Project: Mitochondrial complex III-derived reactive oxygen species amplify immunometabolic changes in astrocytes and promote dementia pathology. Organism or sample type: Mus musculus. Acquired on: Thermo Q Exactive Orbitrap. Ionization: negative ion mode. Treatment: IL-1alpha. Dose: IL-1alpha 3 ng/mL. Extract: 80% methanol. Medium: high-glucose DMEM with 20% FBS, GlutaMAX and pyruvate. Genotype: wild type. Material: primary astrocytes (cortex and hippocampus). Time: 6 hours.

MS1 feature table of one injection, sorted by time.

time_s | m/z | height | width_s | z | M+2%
838 | 225.999 | 3.1e4 | 13 | - | -
838 | 116.934 | 3.0e4 | 60 | - | -
838 | 306.999 | 2.6e4 | 9 | - | -
839 | 220.970 | 2.9e4 | 35 | - | -
839 | 354.838 | 2.8e4 | 26 | - | -
839 | 72.009 | 2.8e4 | 63 | - | -
839 | 194.954 | 2.7e4 | 19 | - | -
839 | 432.857 | 2.4e4 | 16 | - | -
840 | 303.083 | 3.1e5 | 13 | 1 | -
840 | 219.562 | 3.1e5 | 15 | 2 | -
840 | 440.132 | 2.2e5 | 16 | 1 | -
840 | 276.937 | 2.1e5 | 60 | 1 | -
840 | 285.073 | 5.9e4 | 12 | - | -
840 | 414.868 | 3.0e4 | 21 | - | -
841 | 236.023 | 2.0e5 | 13 | - | -
841 | 538.109 | 1.0e5 | 14 | 1 | -
841 | 352.849 | 4.7e4 | 56 | - | -
841 | 275.088 | 4.0e4 | 10 | - | -
841 | 196.903 | 2.9e4 | 22 | - | -
841 | 88.012 | 2.6e4 | 28 | - | -
843 | 336.887 | 1.6e5 | 28 | - | -
843 | 401.060 | 1.6e5 | 13 | - | -
843 | 232.902 | 4.4e4 | 54 | - | -
844 | 396.895 | 7.4e4 | 27 | - | -
844 | 454.838 | 5.9e4 | 26 | - | -
844 | 140.072 | 2.4e4 | 9 | - | -
844 | 296.894 | 2.4e4 | 17 | - | -
845 | 640.140 | 1.8e5 | 14 | 1 | -
845 | 198.918 | 1.7e5 | 56 | - | -
845 | 588.075 | 1.1e5 | 14 | 1 | -
845 | 209.030 | 1.1e5 | 23 | - | -
845 | 165.040 | 6.1e4 | 18 | - | -
845 | 456.833 | 3.6e4 | 25 | - | -
845 | 194.956 | 3.2e4 | 13 | - | -
845 | 358.887 | 2.7e4 | 16 | - | -
847 | 260.963 | 9.8e4 | 30 | - | -
847 | 242.007 | 6.6e4 | 13 | - | -
847 | 258.926 | 4.6e4 | 35 | - | -
847 | 456.847 | 4.2e4 | 23 | - | -
847 | 113.061 | 3.2e4 | 215 | - | -
